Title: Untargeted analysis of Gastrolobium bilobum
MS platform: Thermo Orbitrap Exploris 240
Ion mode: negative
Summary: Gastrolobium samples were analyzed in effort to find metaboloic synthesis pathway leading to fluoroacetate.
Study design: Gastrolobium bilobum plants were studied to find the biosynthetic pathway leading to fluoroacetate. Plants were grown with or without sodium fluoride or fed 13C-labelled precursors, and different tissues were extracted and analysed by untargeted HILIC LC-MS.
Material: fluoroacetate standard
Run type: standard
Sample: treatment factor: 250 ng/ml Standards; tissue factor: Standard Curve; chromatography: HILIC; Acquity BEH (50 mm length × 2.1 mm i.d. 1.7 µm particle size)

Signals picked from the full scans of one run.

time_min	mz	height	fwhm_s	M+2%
2.29	325.1843	2.6e4	2	-
2.29	388.8740	2.5e4	2	-
2.30	82.0285	3.0e4	1	-
2.30	130.9397	2.7e4	1	-
2.30	408.8235	4.0e4	4	-
2.30	100.9048	5.7e4	1	-
2.30	262.9761	2.6e4	4	-
2.31	159.8694	2.9e4	2	-
2.31	466.8739	2.6e4	4	-
2.31	376.8123	2.8e4	2	-
2.31	158.9785	2.7e4	3	-
2.31	68.9959	7.0e4	2	-
2.31	100.9049	4.7e4	4	-
2.31	340.8360	3.5e4	5	-
2.31	121.0394	3.3e4	3	-
2.31	540.8213	4.2e4	11	-
2.31	118.0159	3.7e4	7	-
2.32	472.8337	8.3e4	7	-
2.32	327.9060	4.1e4	12	-
2.32	342.8771	3.9e4	12	-
2.32	271.1664	3.4e4	5	-
2.32	388.8739	3.3e4	1	-
2.32	145.0394	3.2e4	1	-
2.32	212.8816	2.8e4	2	-
2.32	227.0551	5.5e4	7	-
2.32	386.8413	7.8e4	5	-
2.32	404.8465	4.8e4	5	-
2.33	197.9632	2.7e5	20	-
2.33	197.0874	4.0e4	1	-
2.33	300.9199	2.6e4	1	-
2.33	275.9060	3.5e4	6	-
2.33	299.0127	3.0e4	1	-
2.33	203.0738	2.9e4	8	-
2.33	164.9285	2.5e4	3	-
2.33	160.8421	6.3e4	5	-
2.34	474.8340	1.1e5	4	-
2.34	68.9959	7.0e4	2	-
2.34	256.9206	3.3e4	1	-
2.34	320.8867	3.7e4	5	-
2.34	158.9786	2.5e4	2	-
2.34	174.8649	2.9e4	1	-
2.35	136.9098	8.6e4	4	-
2.35	163.0249	2.7e4	3	-
2.35	182.9784	5.0e4	4	-
2.35	82.0285	3.0e4	5	-
2.35	412.8654	2.6e4	1	-
2.35	132.9918	2.7e5	26	-
2.35	170.8708	1.7e5	4	-
2.35	396.8913	1.5e5	9	-
2.35	406.8466	1.1e5	8	-
2.35	330.8991	9.3e4	12	-
2.35	162.8391	6.0e4	5	-
2.35	542.8215	4.8e4	5	-
2.35	128.8781	3.7e4	2	-
2.35	328.9038	2.5e5	5	-
2.35	160.0377	4.9e4	6	-
2.36	172.8678	1.4e5	3	-
2.36	476.8331	1.0e5	4	-
2.36	398.8866	6.3e4	9	-
2.36	189.8581	3.9e4	3	-
2.36	484.7905	3.3e4	2	-
2.36	546.8174	3.0e4	3	-
2.36	68.9958	6.5e4	1	-
2.36	322.8867	4.0e4	3	-
2.36	228.9046	2.4e4	1	-
2.36	346.9785	3.5e4	6	-
2.36	209.9190	1.6e5	2	-
2.36	104.9290	8.0e4	2	-
2.36	150.9164	7.0e4	2	-
2.36	332.8267	6.4e4	2	-
2.36	328.8302	5.8e4	2	-
2.36	355.8494	4.4e4	2	-
2.36	165.9291	3.8e4	2	-
2.36	394.8342	3.5e4	1	-
2.36	198.9217	3.1e4	1	-
2.36	233.9298	2.5e4	2	-
2.36	129.9364	2.4e4	2	-
2.37	102.9335	2.0e5	2	-
2.37	357.8498	1.2e5	1	-
2.37	362.8754	7.7e4	7	-
2.37	359.8452	7.7e4	1	-
2.37	412.8386	5.7e4	2	-
2.37	190.8883	5.7e4	3	-
2.37	173.9262	4.9e4	2	-
2.37	184.8898	4.4e4	2	-
2.37	346.8493	4.2e4	2	-
2.37	225.8974	3.2e4	1	-
2.37	334.8229	2.5e4	2	-
2.37	148.9390	2.2e5	2	-
2.37	344.8511	2.1e5	1	-
2.37	408.8467	2.0e5	2	-
2.37	490.7855	1.9e5	1	44
2.37	488.7888	1.9e5	1	-
2.37	130.9397	1.2e5	1	-
2.37	390.8409	1.0e5	2	-
2.37	150.9345	8.8e4	2	-
2.37	163.9136	6.0e4	2	-
2.37	162.8935	5.2e4	1	-
2.37	188.8877	4.7e4	2	-
2.37	558.7737	4.5e4	1	-
2.37	311.1688	4.1e4	3	-
2.37	187.8887	3.0e4	3	-
2.37	624.7632	2.6e4	2	-
2.37	314.8599	2.6e4	1	-
2.37	239.9033	2.6e4	1	-
2.37	410.8422	1.6e5	2	-
2.37	235.9261	1.3e5	1	-
2.37	285.9086	6.7e4	1	-
2.37	68.9957	6.1e4	1	-
2.37	335.8911	4.6e4	1	-
2.37	494.7803	3.2e4	1	-
2.37	160.8927	3.2e4	1	-
2.37	636.7202	3.1e4	1	-
2.37	312.8641	3.0e4	1	-
2.37	164.8955	2.6e4	1	-
2.37	392.8373	8.1e4	2	-
2.37	196.9219	7.9e4	2	-
2.37	226.9092	7.2e4	2	-
2.37	556.7768	6.8e4	1	-
2.37	330.8303	6.6e4	1	-
2.37	211.9145	6.1e4	2	-
2.37	339.8600	3.6e4	3	-
2.37	482.7744	2.5e4	1	-
2.37	298.8651	2.5e4	1	-
2.38	478.8298	1.2e5	2	-
2.38	486.7897	8.7e4	2	-
2.38	480.8270	3.1e4	2	-
2.38	156.8948	3.0e4	1	-
2.38	260.9163	2.7e5	5	-
2.38	120.0316	1.8e5	9	-
2.38	388.8417	1.0e5	4	-
2.38	68.0016	9.6e4	3	-
2.38	100.9050	7.0e4	3	-
2.38	212.8818	3.5e4	9	-
2.38	163.9288	3.0e4	2	-
2.38	256.9552	2.8e4	2	-
2.38	199.0067	2.6e4	3	-
2.38	193.9268	5.1e4	1	-
2.38	351.8675	4.0e4	3	-
2.38	134.0347	3.3e4	2	-
2.38	341.8575	2.5e4	1	-
2.38	262.9117	1.2e5	4	-
2.38	149.9369	2.5e4	1	-
2.39	68.9959	6.5e4	1	-
2.39	199.8868	5.5e4	3	-
2.39	240.8708	3.9e4	11	-
2.39	153.9000	3.7e4	4	-
2.39	178.9043	3.1e4	5	-
2.39	275.8798	2.9e4	2	-
2.39	182.9789	6.0e4	4	-
2.39	544.8207	4.2e4	5	-
2.39	389.8406	3.0e4	1	-
2.39	326.8300	2.9e4	5	-
2.39	458.8619	2.8e4	1	-
2.39	88.0041	2.6e4	1	-
2.40	210.8978	2.6e4	2	-
2.40	396.8912	1.2e5	4	-
2.40	398.8867	5.4e4	2	-
2.40	118.0159	3.2e4	2	-
2.40	410.8635	2.4e4	1	-
2.40	542.8215	5.8e4	4	-
2.40	464.8788	5.7e4	4	-
2.40	100.9051	9.2e4	2	-
2.41	96.9696	3.6e4	8	-
2.41	349.8672	2.9e4	1	-
2.41	182.9772	6.8e4	1	-
2.41	102.9568	4.3e4	4	-
2.41	119.9470	3.5e4	5	-
2.41	100.9051	8.0e4	1	-
2.41	68.9957	7.4e4	2	-
2.41	164.9570	2.7e4	2	-
2.42	248.8871	4.6e4	7	-
2.42	327.9058	3.7e4	4	-
2.42	184.9843	2.9e4	1	-
2.42	271.1662	2.5e4	3	-
2.42	247.9600	7.7e4	6	-
2.42	329.9017	3.3e4	1	-
2.42	322.8868	2.9e4	2	-
2.42	475.8336	2.6e4	3	-
2.42	397.8898	4.0e4	3	-
2.42	163.0248	3.1e4	1	-
2.42	386.8594	2.7e4	4	-
2.43	367.9065	3.6e4	5	-
2.43	64.9458	2.9e4	5	-
2.43	112.0153	2.5e4	1	-
2.43	234.7615	1.5e5	6	-
2.43	316.9480	1.3e5	5	-
2.43	193.9267	6.0e4	2	-
2.43	261.9140	4.8e4	2	-
2.43	452.9227	2.8e4	4	-
2.43	318.8731	2.7e4	3	-
2.43	180.9730	1.7e5	5	-
2.43	149.9368	2.8e4	2	-
2.43	248.9605	2.4e5	5	-
2.43	101.9809	4.1e4	4	-
2.44	232.7639	2.1e5	6	-
2.44	227.0590	4.9e4	2	-
2.44	343.8933	2.8e4	4	-
2.44	378.9181	4.7e4	5	-
2.44	384.9354	5.4e4	4	-
2.44	275.9061	3.5e4	5	-
2.44	163.9289	3.2e4	2	-
2.44	102.9488	6.8e4	5	-
2.44	110.9338	4.5e4	3	-
2.45	230.7663	1.3e5	6	-
2.45	157.8719	7.1e4	6	-
2.45	237.8712	2.9e4	1	-
2.45	403.8494	2.7e4	2	-
2.45	138.8602	1.0e5	13	-
2.45	68.9959	7.2e4	3	-
2.45	393.8938	4.9e4	3	-
2.45	199.0067	2.7e4	4	-
2.45	257.9191	7.9e4	2	-
2.45	325.9065	6.2e4	2	-
2.45	264.9345	3.5e4	1	-
2.45	155.8742	1.3e5	6	-
2.45	145.9418	5.7e4	3	-
2.45	530.8653	4.2e4	3	-
2.45	392.8953	3.4e4	2	-
2.45	332.9221	2.8e4	2	-
2.46	332.8694	2.9e4	1	-
2.46	164.9285	2.7e4	4	-
2.46	242.9435	1.3e5	5	-
2.46	236.7589	6.4e4	7	-
2.46	316.8745	5.6e4	5	-
2.46	320.8865	6.7e4	3	-
2.46	540.8215	5.4e4	2	-
2.46	473.8362	3.5e4	2	-
2.46	230.9699	3.3e4	3	-
2.46	197.9632	2.4e5	6	-
2.46	189.9315	1.7e5	3	-
2.46	404.8464	8.0e4	3	-
2.46	310.9309	7.4e4	4	-
2.46	182.9777	6.8e4	2	-
2.46	456.8613	6.0e4	3	-
2.46	384.8618	4.3e4	5	-
2.46	145.0394	3.1e4	3	-
2.46	324.9079	2.8e4	4	-
2.46	84.9907	2.8e4	1	-
2.46	184.9844	2.7e4	2	-
2.46	82.0285	2.6e4	2	-
2.47	462.8785	7.9e4	5	-
2.47	408.8234	4.9e4	4	-
2.47	256.9206	3.0e4	4	-
2.47	385.8446	2.9e4	2	-
2.47	472.8336	1.3e5	5	-
2.47	342.8774	3.2e4	2	-
2.47	259.9187	2.9e4	2	-
2.47	524.8488	2.4e4	1	-
2.47	388.8740	6.3e4	4	-
2.47	191.9321	4.9e4	3	-
2.47	410.8647	3.5e4	4	-
2.47	376.8122	3.5e4	6	-
2.47	386.8413	1.3e5	4	-
2.47	335.8620	5.0e4	4	-
2.48	362.9409	9.6e4	1	-
2.48	349.8673	3.1e4	3	-
2.48	122.0234	3.0e4	2	-
2.48	508.8707	2.6e4	1	-
2.48	440.8837	1.0e5	1	-
2.48	356.8899	2.8e4	1	-
2.48	203.0753	2.7e4	4	-
2.48	294.9534	1.8e5	1	-
2.48	408.9337	8.6e4	1	29
2.48	243.9562	8.0e4	1	-
2.48	112.0152	2.9e4	2	-
2.48	91.0254	2.8e4	2	-
2.48	134.0347	2.4e4	3	-
2.48	136.9098	2.1e5	2	-
2.48	340.9463	1.8e5	1	-
2.48	418.8892	1.4e5	1	-
2.48	372.8962	9.9e4	2	47
2.48	68.9959	5.6e4	1	-
2.48	102.9021	5.3e4	1	-
2.48	454.9263	3.7e4	1	-
2.48	382.9347	3.6e4	1	-
2.48	322.9412	3.4e4	1	-
2.48	293.8831	3.3e4	1	-
2.48	292.8846	3.2e4	1	-
2.48	262.9302	3.0e4	1	-
2.48	355.8923	2.9e4	1	-
2.49	386.9392	1.0e5	1	35
2.49	303.9122	8.8e4	1	-
2.49	163.9288	6.0e4	1	-
2.49	486.8770	4.8e4	1	-
2.49	207.0510	3.8e4	4	-
2.49	311.8697	3.4e4	2	-
2.49	180.8621	2.8e4	1	-
2.49	335.8910	2.8e4	1	-
2.49	321.8990	1.7e5	1	-
2.49	130.9836	1.3e5	2	-
2.49	326.8300	1.2e5	1	-
2.49	288.9365	9.8e4	1	-
2.49	175.9687	8.0e4	1	-
2.49	190.8883	7.1e4	3	-
2.49	420.8881	5.8e4	1	-
2.49	184.8898	4.3e4	3	-
2.49	316.8014	3.4e4	1	-
2.49	276.9137	3.3e4	1	-
2.49	476.9210	3.2e4	1	-
2.49	182.8967	2.0e5	2	-
2.49	354.8914	1.4e5	1	-
2.49	225.8973	7.5e4	1	-
2.49	246.9597	6.9e4	1	-
2.49	302.9135	6.0e4	2	-
2.49	419.8907	4.8e4	1	-
2.49	168.8754	4.7e4	2	-
2.49	306.9391	4.5e4	1	-
2.49	178.9043	4.4e4	2	-
2.49	356.9234	4.0e4	1	-
2.49	229.8741	3.5e4	3	-
2.49	161.8940	3.0e4	2	-
2.49	455.9278	2.6e4	1	-
2.49	264.9270	2.5e4	1	-
2.49	215.8686	2.4e4	2	-
2.49	195.8945	5.0e4	1	-
2.49	162.8934	5.0e4	15	-
2.49	275.8796	4.8e4	1	-
2.49	155.8971	3.7e4	1	-
2.49	203.0738	3.4e4	5	-
2.50	278.9154	6.4e4	1	-
2.50	300.9098	5.1e4	2	-
2.50	160.8927	3.9e4	5	-
2.50	159.8939	3.6e4	3	-
2.50	232.9224	9.6e4	2	-
2.50	378.8526	6.6e4	2	-
2.50	187.8888	6.2e4	2	-
2.50	311.1686	4.0e4	1	-
2.50	197.8521	2.8e4	1	-
2.50	216.9094	1.7e5	1	-
2.50	159.8868	1.1e5	6	-
2.50	210.9404	1.0e5	1	-
2.50	310.8653	9.8e4	1	-
2.50	262.9024	8.8e4	1	-
2.50	98.9559	8.0e4	1	-
2.50	161.8846	7.3e4	3	-
2.50	164.9350	6.7e4	1	-
2.50	218.9652	5.7e4	2	-
2.50	306.8665	5.1e4	1	-
2.50	284.8843	4.6e4	1	-
2.50	240.8707	4.0e4	3	-
2.50	368.7959	3.8e4	1	-
2.50	229.9371	3.6e4	1	-
2.50	238.8702	3.6e4	1	-
2.50	237.8711	3.4e4	1	-
2.50	234.8721	3.1e4	2	-
2.50	172.8306	3.1e4	2	-
2.50	296.9815	1.9e5	3	-
2.50	187.9418	8.6e4	1	-
2.50	314.8644	6.0e4	1	-
2.50	232.9320	5.9e4	1	-
2.50	170.8332	5.3e4	2	-
2.50	346.8141	5.2e4	1	-
2.50	168.8362	5.2e4	1	-
2.50	384.8090	5.0e4	1	-
2.50	294.8521	4.7e4	1	-
2.50	200.9865	2.9e4	1	-
2.50	430.8012	2.7e4	1	-
2.50	267.8478	2.5e4	1	-
2.51	160.8420	2.8e5	3	-
2.51	196.8848	1.3e5	2	-
2.51	164.8362	1.0e5	2	-
2.51	270.8288	6.7e4	1	-
2.51	164.9475	5.3e4	1	-
2.51	191.8551	5.1e4	2	-
2.51	332.8595	4.9e4	4	-
2.51	265.8508	4.8e4	2	-
2.51	238.8914	4.4e4	1	-
2.51	352.8593	3.3e4	1	-
2.51	162.8391	2.7e5	3	-
2.51	186.9295	4.0e4	2	-
2.51	192.8904	3.1e4	3	-
2.51	214.8799	1.5e5	2	-
2.51	216.8769	6.0e4	2	-
2.51	164.8955	3.7e4	2	-
2.51	185.8656	3.5e4	2	-
2.51	416.7595	3.3e4	1	-
2.51	188.8876	4.6e4	3	-
2.51	325.8622	2.6e4	1	-
2.52	264.8724	9.3e4	2	-
2.52	342.8148	3.7e4	2	-
2.52	224.9087	1.6e5	5	-
2.52	91.0085	1.3e5	2	-
2.52	68.9958	7.3e4	1	-
2.52	228.9635	4.7e4	1	-
2.52	354.8912	1.0e5	3	-
2.52	175.9688	4.3e4	3	-
2.52	239.9030	2.9e4	4	-
2.52	294.9535	8.2e4	3	-
2.52	289.9491	4.1e4	2	-
2.52	178.8651	3.3e4	4	-
2.52	226.8010	2.6e4	2	-
2.52	147.9421	2.6e4	1	-
2.53	108.9356	7.3e4	14	-
2.53	68.9958	7.0e4	1	-
2.53	210.8977	4.1e4	4	-
2.53	355.8921	3.1e4	2	-
2.53	508.8719	3.0e4	1	-
2.53	180.8941	2.6e4	1	-
2.53	296.8772	5.3e4	2	-
